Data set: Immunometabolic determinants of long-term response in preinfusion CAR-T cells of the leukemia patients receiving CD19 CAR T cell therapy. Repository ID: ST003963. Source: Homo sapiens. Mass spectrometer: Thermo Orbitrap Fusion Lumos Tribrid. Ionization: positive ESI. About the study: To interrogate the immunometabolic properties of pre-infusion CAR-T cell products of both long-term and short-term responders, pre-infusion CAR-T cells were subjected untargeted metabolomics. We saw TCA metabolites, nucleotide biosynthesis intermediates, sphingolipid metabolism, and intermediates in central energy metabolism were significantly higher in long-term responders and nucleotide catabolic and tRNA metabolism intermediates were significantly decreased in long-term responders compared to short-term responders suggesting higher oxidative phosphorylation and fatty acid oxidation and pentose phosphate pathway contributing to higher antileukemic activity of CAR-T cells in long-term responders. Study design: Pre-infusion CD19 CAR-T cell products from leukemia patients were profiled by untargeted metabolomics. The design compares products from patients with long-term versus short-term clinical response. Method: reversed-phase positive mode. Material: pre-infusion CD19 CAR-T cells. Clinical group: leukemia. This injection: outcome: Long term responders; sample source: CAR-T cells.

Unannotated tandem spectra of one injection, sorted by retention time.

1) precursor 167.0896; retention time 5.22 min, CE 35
(56.9647 11.07) (79.0541 4.20) (84.9596 100.00) (92.0574 1.91) (93.0697 1.99) (94.0731 2.59) (95.0490 2.02) (102.9703 15.38) (104.0576 19.65) (107.0854 2.24) (108.0527 1.63) (109.0650 1.34) (120.9807 3.68) (121.0841 95.12) (125.0713 1.43) (125.9864 3.56) (132.0524 2.51) (143.9970 1.63) (149.0448 1.28) (149.0961 2.07) (151.0242 1.67) (167.0897 2.11)

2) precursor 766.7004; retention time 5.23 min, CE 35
(178.2853 8.54) (755.3127 4.70) (755.3906 4.65) (755.4678 5.74) (755.5408 4.53) (756.7760 4.99) (756.9310 3.85) (760.9308 4.45) (761.2415 4.31) (763.3928 3.95) (763.9321 4.44) (764.2361 4.10) (765.1636 5.35) (766.7022 100.00)

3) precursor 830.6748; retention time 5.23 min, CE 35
(178.2812 6.66) (819.4188 3.83) (819.8386 4.26) (825.7610 4.46) (826.5042 5.22) (826.9234 5.07) (827.7609 4.15) (828.0123 4.59) (828.8435 4.24) (829.0121 3.59) (829.0894 6.14) (830.6771 100.00)

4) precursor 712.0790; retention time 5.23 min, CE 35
(702.7216 6.31) (702.7949 5.46) (703.0798 5.90) (708.0119 7.54) (708.7917 4.98) (708.9426 6.79) (709.1531 4.54) (709.6505 4.41) (712.0814 100.00)

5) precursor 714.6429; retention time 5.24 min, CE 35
(260.1068 6.98) (653.9585 9.15) (654.0593 10.14) (654.1590 11.22) (654.2597 7.93) (678.3839 5.52) (713.0640 9.27) (714.6471 100.00)

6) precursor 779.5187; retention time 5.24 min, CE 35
(260.1072 4.50) (725.9318 3.92) (726.4014 5.00) (726.5104 8.22) (726.6216 13.14) (726.7333 8.82) (726.8443 6.90) (726.9511 3.78) (775.5232 3.79) (777.8900 3.69) (777.9783 6.35) (779.5252 100.00)

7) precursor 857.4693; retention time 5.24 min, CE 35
(260.1069 2.75) (789.9785 2.57) (790.4808 2.75) (817.1974 4.84) (817.3228 6.45) (817.4478 6.50) (817.5731 4.27) (817.6988 4.68) (853.0728 2.30) (853.1685 2.74) (855.5735 2.82) (855.6735 3.43) (855.7747 5.37) (855.8730 3.86) (857.4734 100.00)

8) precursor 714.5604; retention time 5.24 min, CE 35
(260.1075 8.47) (653.8599 8.17) (653.9598 10.14) (654.0610 11.03) (654.1608 16.48) (654.2598 9.36) (654.3605 7.94) (714.5670 100.00)

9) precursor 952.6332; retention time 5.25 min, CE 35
(178.2825 3.45) (260.1072 3.91) (725.9321 1.73) (913.7017 2.84) (913.9037 1.92) (933.7961 2.80) (933.9406 2.84) (934.0800 2.72) (944.6312 1.86) (946.2960 2.62) (947.5254 1.91) (947.7428 2.15) (947.8571 1.75) (948.1978 1.79) (950.4123 3.53) (950.5253 1.80) (950.6371 3.22) (950.7487 5.63) (950.8607 4.12) (950.9712 3.13) (951.0821 2.68) (952.6371 100.00)

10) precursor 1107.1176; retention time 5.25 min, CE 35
(178.2850 2.33) (240.0985 3.35) (1063.8767 1.65) (1083.5436 1.69) (1090.7781 1.81) (1098.7776 1.75) (1099.3383 1.95) (1099.9137 2.20) (1100.5327 2.27) (1100.6606 3.15) (1100.7795 1.70) (1101.5635 1.70) (1101.7803 2.02) (1103.0172 1.85) (1103.6732 3.59) (1104.9005 3.72) (1105.1158 3.16) (1105.2290 3.15) (1105.3419 3.89) (1105.4546 3.30) (1105.5668 2.33) (1107.1215 100.00)

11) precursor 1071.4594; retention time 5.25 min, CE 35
(260.1068 3.00) (373.1914 1.60) (909.8428 1.42) (910.1781 1.69) (1064.0836 2.21) (1064.3419 2.02) (1064.5979 1.60) (1064.8376 1.48) (1066.0789 2.20) (1066.2122 3.78) (1069.0833 1.84) (1069.2122 2.48) (1069.3351 3.24) (1069.4609 3.93) (1069.5863 2.36) (1069.7109 2.55) (1071.4628 100.00)

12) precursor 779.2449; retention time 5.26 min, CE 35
(178.2876 13.25) (260.1070 13.95) (725.9308 11.24) (726.4008 9.50) (726.5095 39.14) (726.6206 31.41) (726.7329 27.61) (726.8445 24.65) (726.9500 9.90) (774.3315 9.43) (779.2510 100.00)

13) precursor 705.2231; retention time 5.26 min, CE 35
(178.2845 20.94) (260.1067 7.46) (642.5538 11.35) (642.6536 23.45) (642.7538 9.04) (642.8560 5.61) (654.1223 5.54) (698.9731 5.77) (701.3876 8.44) (701.8129 5.51) (703.6403 14.29) (703.7209 13.22) (705.2242 100.00)

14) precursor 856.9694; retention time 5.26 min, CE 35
(260.1071 46.76) (682.3851 30.73) (682.6348 53.03) (789.9773 27.72) (817.0721 82.15) (817.1969 100.00) (817.3217 80.82) (817.4480 85.84) (817.5734 71.45) (853.0678 27.13) (856.9741 69.18)

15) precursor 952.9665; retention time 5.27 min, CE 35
(260.1070 6.04) (725.9302 3.89) (789.9793 4.43) (913.5021 3.66) (933.7963 3.86) (933.9382 5.43) (934.0796 5.63) (934.2260 6.30) (944.6314 4.43) (946.4113 3.98) (946.5189 4.36) (947.5208 4.78) (947.6334 4.03) (947.8589 4.07) (950.4081 3.89) (950.5220 3.74) (950.6334 5.31) (950.7459 9.94) (950.8574 8.61) (950.9711 6.42) (951.1911 4.75) (952.9678 100.00)

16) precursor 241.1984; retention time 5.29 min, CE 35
(62.9818 2.89) (69.0699 2.84) (70.9598 2.56) (75.0260 66.36) (93.0365 100.00) (109.1012 4.48) (115.0573 7.22) (116.0528 4.02) (155.1325 2.81) (199.9972 3.45) (213.1670 4.04) (225.0911 3.10) (241.1986 40.45)

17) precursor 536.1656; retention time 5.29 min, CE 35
(73.0467 13.44) (83.9173 2.15) (91.0571 6.70) (149.0449 30.08) (167.0552 16.03) (221.0844 6.35) (223.0640 5.51) (225.0312 2.69) (225.0429 6.00) (239.0954 4.61) (281.0513 34.40) (283.0306 7.13) (299.0622 100.00) (323.9240 2.46) (336.2867 2.60) (344.9767 19.76) (359.0291 7.59) (415.0373 17.69) (503.1082 26.90) (514.7776 2.55) (519.1386 6.07) (536.1678 5.14)

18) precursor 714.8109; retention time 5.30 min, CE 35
(260.1071 9.04) (546.3091 6.73) (602.6826 6.18) (653.8591 7.06) (653.9594 18.00) (654.0601 20.61) (654.1591 6.32) (711.1503 6.68) (712.9807 11.85) (713.0642 10.06) (714.8124 100.00)

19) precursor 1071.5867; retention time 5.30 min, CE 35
(178.2843 2.65) (260.1067 3.15) (909.8411 1.88) (910.1807 2.60) (1060.4692 1.94) (1063.9622 1.91) (1064.3254 3.21) (1066.2114 2.43) (1066.3357 2.03) (1069.3348 3.41) (1069.4646 2.07) (1069.5941 3.20) (1071.5887 100.00)

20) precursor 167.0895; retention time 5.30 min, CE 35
(56.9647 11.64) (79.0541 2.58) (81.0697 1.22) (84.9596 100.00) (91.0541 1.75) (92.0574 1.48) (93.0697 1.88) (94.0730 2.40) (95.0490 1.95) (102.9701 15.14) (104.0575 15.55) (107.0854 2.39) (108.0525 1.97) (109.0646 1.87) (120.9808 3.68) (121.0841 82.67) (125.9862 3.75) (143.9969 2.37) (149.0712 1.23) (149.0961 2.43) (151.0241 1.77) (167.0897 2.31)

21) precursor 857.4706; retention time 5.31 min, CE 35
(178.2866 13.51) (260.1070 3.82) (661.4073 2.30) (682.6343 2.59) (725.9285 2.72) (817.3187 5.99) (817.4479 8.84) (817.5712 3.67) (831.2041 3.66) (845.4727 2.72) (849.8666 2.15) (850.0679 2.68) (851.6669 2.49) (851.8708 3.43) (853.1736 4.39) (854.0034 2.94) (854.2628 2.43) (855.8740 3.83) (857.4720 100.00)

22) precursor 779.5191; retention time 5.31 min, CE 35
(178.2786 4.37) (178.2884 10.57) (260.1072 5.18) (678.3862 4.98) (726.5095 8.05) (726.6224 11.81) (726.7322 4.69) (726.9512 4.06) (774.1505 5.22) (775.6093 3.61) (775.7000 5.33) (776.8824 5.25) (777.9793 6.82) (779.5226 100.00)

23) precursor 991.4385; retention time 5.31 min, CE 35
(358.1724 14.88) (428.5677 12.26) (593.3198 100.00) (593.8208 64.72) (594.3217 20.50) (691.3807 27.65) (691.8822 20.79) (715.3818 11.17) (828.4667 14.58) (980.4388 11.19) (981.5612 13.65) (987.2256 11.84) (987.3833 15.78) (987.5850 16.82) (987.9394 11.17) (988.3194 23.32) (988.3654 16.06) (988.5503 23.48) (988.7444 20.22) (989.0061 14.05) (989.4363 11.22) (989.9231 15.97)

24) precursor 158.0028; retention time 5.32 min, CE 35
(60.9863 8.80) (63.0021 1.93) (70.0651 4.44) (72.0442 2.31) (78.9969 58.84) (81.1074 2.14) (84.0442 3.52) (84.0807 2.14) (87.0440 4.12) (95.0853 2.99) (97.0075 100.00) (98.0598 3.18) (106.9919 87.45) (112.0755 6.19) (113.0705 3.34) (125.0025 62.89) (130.0080 3.23) (158.0035 3.21)

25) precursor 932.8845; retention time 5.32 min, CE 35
(428.2336 17.38) (593.3210 100.00) (593.8224 67.35) (594.3237 25.05) (691.3829 25.92) (691.8826 15.15) (715.3853 16.19) (828.4695 18.07) (926.1750 18.21) (926.2533 15.11) (927.6563 17.04) (930.3082 33.57) (930.5515 15.51) (930.8235 26.07) (931.2269 24.78)

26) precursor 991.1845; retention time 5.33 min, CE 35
(178.2789 16.42) (178.2890 30.33) (428.2327 12.62) (513.3041 12.35) (593.3199 89.88) (593.8213 60.26) (594.3214 24.80) (691.3811 25.74) (691.8826 20.30) (692.3823 12.82) (715.3823 13.41) (828.4667 13.47) (982.9424 13.17) (986.5296 15.77) (987.2032 12.94) (987.7431 18.28) (988.3521 24.15) (988.4738 14.94) (988.4984 14.93) (989.4433 14.68) (991.1857 100.00)

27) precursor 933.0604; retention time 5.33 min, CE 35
(178.2877 62.41) (428.5685 18.72) (504.2781 23.77) (593.3212 100.00) (593.8226 56.29) (594.3234 32.59) (691.3830 23.25) (691.8834 21.86) (828.4668 20.24) (924.5257 27.78) (925.3986 20.15) (927.7001 20.67) (928.6378 18.33) (929.7715 18.81) (930.1170 22.80) (930.3525 30.26)

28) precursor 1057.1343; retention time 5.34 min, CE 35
(178.2841 40.83) (428.2339 10.95) (504.2774 8.22) (593.3212 59.05) (593.8224 28.81) (594.3233 9.71) (691.3828 15.01) (691.8828 14.51) (828.4689 8.88) (1048.1995 13.64) (1050.0703 8.23) (1050.5272 9.01) (1052.3500 11.53) (1052.5175 12.65) (1052.6808 20.15) (1053.0659 13.14) (1053.2097 19.79) (1054.2629 17.87) (1054.4053 15.69) (1055.1217 11.79) (1055.4087 9.23) (1057.1223 100.00)

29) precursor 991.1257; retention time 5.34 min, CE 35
(593.3211 51.12) (593.8220 25.12) (594.3221 14.69) (691.3817 17.16) (691.8829 9.86) (692.3831 6.97) (983.0193 8.18) (983.3753 7.11) (984.0515 7.21) (985.6904 10.11) (985.8273 6.87) (987.5772 11.85) (987.8073 11.80) (988.3947 10.74) (988.6904 8.12) (989.0002 7.85) (989.3114 15.14) (989.4427 8.55) (991.1332 100.00)

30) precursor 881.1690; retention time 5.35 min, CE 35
(178.2800 96.81) (178.2906 68.03) (593.3212 100.00) (593.8226 72.06) (691.3821 35.58) (871.1666 28.93) (875.3849 39.27) (877.2089 28.31) (877.3290 32.10) (878.0706 31.20) (878.5494 29.06)
